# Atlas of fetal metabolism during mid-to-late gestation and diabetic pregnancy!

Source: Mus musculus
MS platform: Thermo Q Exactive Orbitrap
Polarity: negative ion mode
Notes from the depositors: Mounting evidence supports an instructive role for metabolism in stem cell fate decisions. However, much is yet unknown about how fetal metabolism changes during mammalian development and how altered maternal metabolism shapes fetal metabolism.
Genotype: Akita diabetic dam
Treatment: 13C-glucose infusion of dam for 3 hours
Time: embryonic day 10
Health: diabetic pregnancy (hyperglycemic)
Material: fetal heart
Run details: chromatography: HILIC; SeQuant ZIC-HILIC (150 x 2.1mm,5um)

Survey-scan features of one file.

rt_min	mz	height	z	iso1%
15.71	767.415	1.5e5	-	-
15.71	860.046	1.1e5	-	-
15.71	182.956	1.1e5	-	-
15.71	160.964	6.0e4	-	-
15.77	101.011	3.0e5	-	-
15.77	189.007	2.8e5	-	-
15.77	791.740	2.3e5	-	-
15.77	100.993	2.2e5	-	-
15.77	122.986	2.2e5	-	-
15.77	229.023	2.1e5	-	-
15.77	802.740	2.0e5	-	-
15.77	707.769	1.7e5	-	-
15.77	844.723	1.7e5	-	-
15.77	732.093	1.7e5	-	-
15.77	897.705	1.7e5	-	-
15.77	100.999	1.6e5	-	-
15.77	134.985	1.4e5	-	-
15.77	696.776	1.4e5	-	-
15.77	141.021	1.3e5	-	-
15.77	895.367	1.2e5	-	-
15.77	873.380	1.2e5	-	-
15.77	983.672	1.0e5	-	-
15.77	643.798	1.0e5	-	-
15.77	295.037	9.7e4	-	-
15.77	780.760	8.4e4	-	-
15.77	188.954	8.0e4	-	-
15.77	817.397	7.7e4	-	-
15.82	100.981	3.1e5	-	-
15.82	683.439	1.7e5	-	-
15.82	162.981	1.4e5	-	-
15.82	362.891	1.4e5	-	-
15.82	122.957	1.3e5	-	-
15.82	227.015	9.6e4	-	-
15.82	719.262	9.1e4	2	132
15.82	290.933	8.7e4	-	-
15.82	686.277	8.5e4	-	-
15.82	754.417	7.1e4	-	-
15.82	141.000	6.6e4	-	-
15.82	321.915	6.5e4	-	-
15.82	91.638	6.2e4	-	-
15.82	206.991	5.7e4	-	-
15.82	185.002	5.1e4	-	-
15.82	166.928	4.8e4	-	-
15.88	654.788	3.4e5	-	-
15.88	183.983	3.1e5	-	-
15.88	295.405	3.0e5	-	-
15.88	303.909	3.0e5	-	-
15.88	908.706	2.9e5	-	-
15.88	183.024	2.6e5	-	-
15.88	188.869	2.6e5	-	-
15.88	164.977	2.5e5	-	-
15.88	200.957	2.4e5	-	-
15.88	150.962	2.4e5	-	-
15.88	124.001	2.3e5	-	-
15.88	81.990	2.2e5	-	-
15.88	122.947	2.1e5	-	-
15.88	449.861	2.1e5	-	-
15.88	122.984	2.1e5	-	-
15.88	166.980	2.0e5	-	-
15.88	266.929	2.0e5	-	-
15.88	99.042	1.8e5	-	-
15.88	122.960	1.8e5	-	-
15.88	188.926	1.8e5	-	-
15.88	140.932	1.8e5	-	-
15.88	131.967	1.7e5	-	-
15.88	122.975	1.7e5	-	-
15.88	601.805	1.5e5	-	-
15.88	462.868	1.4e5	-	-
15.88	376.907	1.4e5	-	-
15.88	580.312	1.3e5	-	-
15.88	162.952	1.3e5	-	-
15.88	749.762	1.3e5	-	-
15.88	416.899	1.1e5	-	-
15.88	255.943	1.0e5	-	-
15.88	166.899	9.9e4	-	-
15.88	271.938	9.7e4	-	-
15.88	158.988	9.2e4	-	-
15.88	227.948	8.8e4	-	-
15.88	970.681	8.2e4	-	-
15.88	188.918	8.0e4	-	-
15.88	83.724	7.8e4	-	-
15.93	270.943	3.0e5	-	-
15.93	526.828	2.8e5	-	-
15.93	294.886	2.6e5	-	-
15.93	190.954	2.5e5	-	-
15.93	590.814	2.4e5	-	-
15.93	334.876	2.1e5	-	-
15.93	228.947	2.1e5	-	-
15.93	383.889	1.9e5	-	-
15.93	205.007	1.9e5	-	-
15.93	143.032	1.9e5	-	-
15.93	296.919	1.9e5	-	-
15.93	294.890	1.8e5	-	-
15.93	334.880	1.7e5	-	-
15.93	250.940	1.6e5	-	-
15.93	334.965	1.6e5	-	-
15.93	228.886	1.6e5	-	-
15.93	101.012	1.6e5	-	-
15.93	100.971	1.6e5	-	-
15.93	389.877	1.6e5	-	-
15.93	165.014	1.5e5	-	-
15.93	760.752	1.5e5	-	-
15.93	180.960	1.5e5	-	-
15.93	100.977	1.3e5	-	-
15.93	758.752	1.3e5	-	-
15.93	248.997	1.2e5	-	-
15.93	100.979	1.2e5	-	-
15.93	202.952	1.2e5	-	-
15.93	228.909	1.2e5	-	-
15.93	199.955	1.1e5	-	-
15.93	465.856	1.1e5	-	-
15.93	489.853	9.4e4	-	-
15.93	73.726	9.2e4	-	-
15.93	332.901	9.2e4	-	-
15.93	115.000	7.5e4	-	-
15.93	864.716	7.0e4	-	-
15.98	122.970	3.5e5	-	-
15.98	188.946	3.3e5	-	-
15.98	270.979	3.0e5	-	-
15.98	204.970	2.8e5	-	-
15.98	122.949	2.4e5	-	-
15.98	310.935	2.3e5	-	-
15.98	166.932	1.9e5	-	-
15.98	567.801	1.8e5	-	-
15.98	188.975	1.7e5	-	-
15.98	140.958	1.7e5	-	-
15.98	100.990	1.7e5	-	-
15.98	294.846	1.7e5	-	-
15.98	168.972	1.6e5	-	-
15.98	134.972	1.6e5	-	-
15.98	294.955	1.6e5	-	-
15.98	334.960	1.5e5	-	-
15.98	163.993	1.5e5	-	-
15.98	184.940	1.4e5	-	-
15.98	162.936	1.3e5	-	-
15.98	726.748	1.3e5	-	-
15.98	228.980	1.3e5	-	-
15.98	746.749	1.2e5	-	-
15.98	372.893	9.0e4	-	-
15.98	149.978	8.8e4	-	-
15.98	99.005	7.8e4	-	-
15.98	524.805	7.3e4	-	-
15.98	166.986	5.9e4	-	-
15.98	294.974	5.7e4	-	-
15.98	292.908	5.1e4	-	-
15.98	144.955	5.1e4	-	-
16.04	734.735	3.2e5	-	-
16.04	587.798	2.1e5	-	-
16.04	673.766	1.9e5	-	-
16.04	302.891	1.9e5	-	-
16.04	100.997	1.7e5	-	-
16.04	356.375	1.7e5	-	-
16.04	409.357	1.6e5	-	-
16.04	140.995	1.5e5	-	-
16.04	668.764	1.4e5	-	-
16.04	461.838	1.4e5	-	-
16.04	84.990	1.4e5	-	-
16.09	644.745	3.4e5	-	-
16.09	253.906	3.3e5	-	-
16.09	383.857	3.2e5	-	-
16.09	750.709	2.3e5	-	-
16.09	856.673	2.2e5	-	-
16.09	359.871	2.1e5	-	-
16.09	456.860	1.8e5	-	-
16.09	309.894	1.4e5	-	-
16.09	458.833	1.3e5	-	-
16.09	962.638	1.3e5	-	-
16.09	469.824	1.1e5	-	-
16.09	384.894	1.1e5	-	-
16.09	203.929	1.0e5	-	-
16.09	286.917	8.4e4	-	-
16.09	284.899	5.9e4	-	-
16.09	181.947	5.8e4	-	-
16.15	410.834	3.6e5	-	-
16.15	424.829	2.6e5	1	39
16.15	578.773	2.5e5	-	-
16.15	100.988	2.4e5	-	-
16.15	266.914	2.4e5	-	-
16.15	318.922	1.8e5	-	-
16.15	371.847	1.6e5	-	-
16.15	269.901	1.4e5	-	-
16.15	290.894	1.3e5	-	-
16.15	622.762	1.1e5	-	-
16.15	766.683	1.1e5	-	-
16.15	474.807	1.1e5	-	-
16.15	138.935	9.8e4	-	-
16.15	116.943	8.6e4	-	-
16.15	272.901	6.4e4	-	-
16.15	697.727	6.1e4	-	-
16.15	183.029	5.7e4	-	-
16.15	180.988	4.6e4	-	-
16.20	388.852	3.2e5	-	-
16.20	554.754	2.8e5	-	-
16.20	488.782	2.7e5	-	-
16.20	532.772	2.3e5	-	-
16.20	244.931	2.0e5	-	-
16.20	344.862	2.0e5	-	-
16.20	204.903	1.7e5	-	-
16.20	158.949	1.6e5	-	-
16.20	116.972	1.5e5	-	-
16.20	660.719	1.4e5	-	-
16.20	204.905	1.4e5	-	-
16.20	472.833	1.2e5	-	-
16.20	594.747	1.2e5	-	-
16.20	204.834	1.0e5	-	-
16.20	309.873	9.4e4	-	-
16.20	391.843	8.8e4	-	-
16.20	477.811	8.5e4	-	-
16.20	116.925	8.4e4	-	-
16.20	116.992	8.3e4	-	-
16.20	888.622	7.9e4	-	-
16.20	994.586	7.7e4	-	-
16.20	638.737	7.6e4	-	-
16.20	490.780	7.5e4	-	-
16.20	534.770	6.5e4	-	-
16.20	556.753	6.4e4	-	-
16.20	204.953	5.8e4	-	-
16.20	978.612	5.7e4	-	-
16.20	98.947	5.1e4	-	-
16.20	284.886	4.9e4	-	-
16.20	744.701	4.9e4	-	-
16.20	198.962	4.1e4	-	-
16.26	74.967	3.1e5	-	-
16.26	464.764	2.8e5	-	-
16.26	238.898	2.2e5	-	-
16.26	156.913	2.0e5	-	-
16.26	404.826	2.0e5	-	-
16.26	344.823	1.9e5	-	-
16.26	426.808	1.9e5	-	-
16.26	269.880	1.7e5	-	-
16.26	278.852	1.5e5	-	-
16.26	204.880	1.5e5	-	-
16.26	306.868	1.5e5	-	-
16.26	398.792	1.5e5	-	-
16.26	384.816	1.4e5	-	-
16.26	172.925	1.4e5	-	-
16.26	450.788	1.3e5	-	-
16.26	570.728	1.2e5	-	-
16.26	182.955	1.2e5	-	-
16.26	203.908	1.1e5	-	-
16.26	548.746	1.1e5	-	-
16.26	182.937	1.0e5	-	-
16.26	504.756	9.7e4	-	-
16.26	163.936	9.3e4	-	-
16.26	442.782	9.1e4	-	-
16.26	782.657	8.6e4	-	-
16.26	375.845	8.6e4	-	-
16.26	115.974	8.3e4	-	-
16.26	676.692	8.0e4	-	-
16.26	262.904	8.0e4	-	-
16.26	182.903	7.9e4	-	-
16.26	254.872	7.8e4	-	-
16.26	204.942	7.4e4	-	-
16.26	488.808	7.3e4	-	-
16.26	216.931	7.2e4	-	-
16.26	97.983	6.5e4	-	-
16.26	138.963	6.2e4	-	-
16.26	466.762	5.8e4	-	-
16.26	607.736	5.6e4	-	-
16.26	189.932	5.3e4	-	-
16.26	159.006	5.0e4	-	-
16.26	654.710	4.9e4	-	-
16.26	390.850	4.6e4	-	-
16.26	204.871	3.1e4	-	-
16.31	260.906	2.4e5	-	-
16.31	238.859	1.7e5	-	-
16.31	138.923	1.6e5	-	-
16.31	358.800	1.4e5	-	-
16.31	298.862	1.2e5	-	-
16.31	116.973	1.2e5	-	-
16.31	322.842	1.0e5	-	-
16.31	420.800	9.2e4	-	-
16.31	141.973	8.2e4	-	-
16.31	180.951	7.2e4	-	-
16.31	220.851	5.6e4	-	-
16.31	692.666	5.2e4	-	-
16.31	218.914	5.1e4	-	-
16.31	702.709	4.3e4	-	-
16.31	501.772	3.9e4	-	-
16.31	261.951	3.0e4	-	-
16.37	278.930	2.0e5	-	-
16.37	116.946	1.3e5	-	-
16.37	100.998	9.3e4	-	-
16.37	138.959	9.0e4	-	-
16.37	204.947	8.6e4	-	-
16.37	150.983	7.8e4	-	-
16.37	190.976	7.7e4	-	-
16.37	211.957	6.3e4	-	-
16.37	85.011	6.0e4	-	-
16.37	493.785	5.7e4	-	-
16.37	296.941	5.3e4	-	-
16.37	282.903	4.9e4	-	-
16.37	196.984	4.8e4	-	-
16.37	105.992	4.3e4	-	-
16.37	168.993	4.1e4	-	-
16.37	116.968	4.1e4	-	-
16.37	596.745	3.8e4	-	-
16.37	72.976	3.8e4	-	-
16.37	160.972	3.2e4	-	-
16.37	166.981	3.0e4	-	-
16.43	116.963	7.6e4	-	-
16.43	155.986	6.1e4	-	-
16.43	227.931	5.7e4	-	-
16.43	81.013	5.0e4	-	-
16.43	131.011	4.7e4	-	-
16.43	123.004	4.2e4	-	-
16.43	100.991	3.7e4	-	-
16.43	182.950	3.0e4	-	-
16.43	694.723	2.7e4	-	-
16.43	713.700	2.6e4	-	-
16.48	182.898	7.8e4	-	-
16.48	636.758	4.0e4	-	-
16.48	424.887	4.0e4	-	-
16.48	668.705	3.4e4	-	-
16.48	184.990	2.6e4	-	-
16.48	184.893	2.2e4	-	-
16.54	599.750	4.6e4	-	-
16.54	583.775	4.4e4	-	-
16.54	367.882	4.2e4	-	-
16.54	649.727	2.6e4	-	-
16.60	182.997	4.7e4	-	-
16.60	182.980	2.6e4	-	-
16.66	678.691	1.6e4	-	-
16.66	454.838	1.5e4	-	-
16.71	449.790	2.5e4	-	-
16.71	612.718	2.0e4	-	-
16.71	429.808	1.7e4	-	-
16.71	760.672	1.6e4	-	-
16.71	936.543	1.6e4	-	-
16.77	814.604	2.9e4	-	-
16.77	456.777	2.3e4	-	-
16.77	285.854	2.2e4	-	-
16.77	509.759	2.0e4	-	-
16.77	830.579	1.8e4	-	-
16.77	428.807	1.7e4	-	-
16.77	391.819	1.5e4	-	-
16.83	464.764	1.9e5	-	-
16.83	398.792	1.2e5	-	-
16.83	480.738	8.4e4	-	-
16.83	466.762	5.3e4	-	-
16.83	586.702	4.9e4	-	-
16.83	564.721	4.8e4	-	-
16.83	400.790	3.4e4	-	-
16.83	520.730	3.1e4	-	-
16.83	506.754	2.9e4	-	-
16.83	670.684	2.4e4	-	-
16.83	602.677	2.4e4	-	-
16.83	254.872	2.4e4	-	-
16.83	194.949	2.2e4	-	-
16.83	504.783	2.1e4	-	-
16.83	360.837	2.0e4	-	-
16.83	550.746	2.0e4	-	-
16.83	686.658	1.8e4	-	-
16.83	444.780	1.8e4	-	-
16.83	792.619	1.6e4	-	-
16.83	431.815	1.6e4	-	-
16.83	406.824	1.4e4	-	-
16.89	358.800	1.2e5	-	-
16.89	336.818	7.3e4	-	-
16.89	238.859	6.2e4	-	-
16.89	420.801	6.1e4	-	-
16.89	298.862	4.5e4	-	-
16.89	292.828	3.9e4	-	-
16.89	414.766	3.4e4	-	-
16.89	360.798	3.1e4	-	-
16.89	482.736	2.8e4	-	-
16.89	458.757	2.8e4	-	-
16.89	338.816	2.4e4	-	-
16.89	422.798	2.3e4	-	-
16.89	436.775	2.3e4	-	-
16.89	496.712	2.1e4	-	-
16.89	374.774	2.1e4	-	-
16.89	404.841	1.9e4	-	-
16.89	482.763	1.9e4	-	-
16.89	382.844	1.8e4	-	-
16.89	324.856	1.6e4	-	-
16.89	470.813	1.5e4	-	-
16.89	161.944	1.1e4	-	-
16.95	156.908	5.8e4	-	-
16.95	364.849	2.6e4	-	-
16.95	160.909	2.4e4	-	-
16.95	232.905	2.2e4	-	-
16.95	376.801	1.6e4	-	-
17.01	182.991	9.8e4	-	-
17.01	298.877	2.9e4	-	-
17.01	103.998	1.9e4	-	-
17.01	466.789	1.8e4	-	-
17.01	296.857	1.8e4	-	-
17.01	256.864	1.7e4	-	-
17.01	202.918	1.7e4	-	-
17.01	243.905	1.6e4	-	-
17.01	118.050	1.5e4	-	-
17.01	235.121	1.3e4	-	-
17.01	362.828	1.2e4	-	-
17.01	230.930	1.1e4	-	-
17.07	182.980	3.1e4	-	-
17.07	360.827	3.1e4	-	-
17.07	410.823	3.1e4	-	-
17.07	254.863	2.9e4	-	-
17.07	278.878	2.4e4	-	-
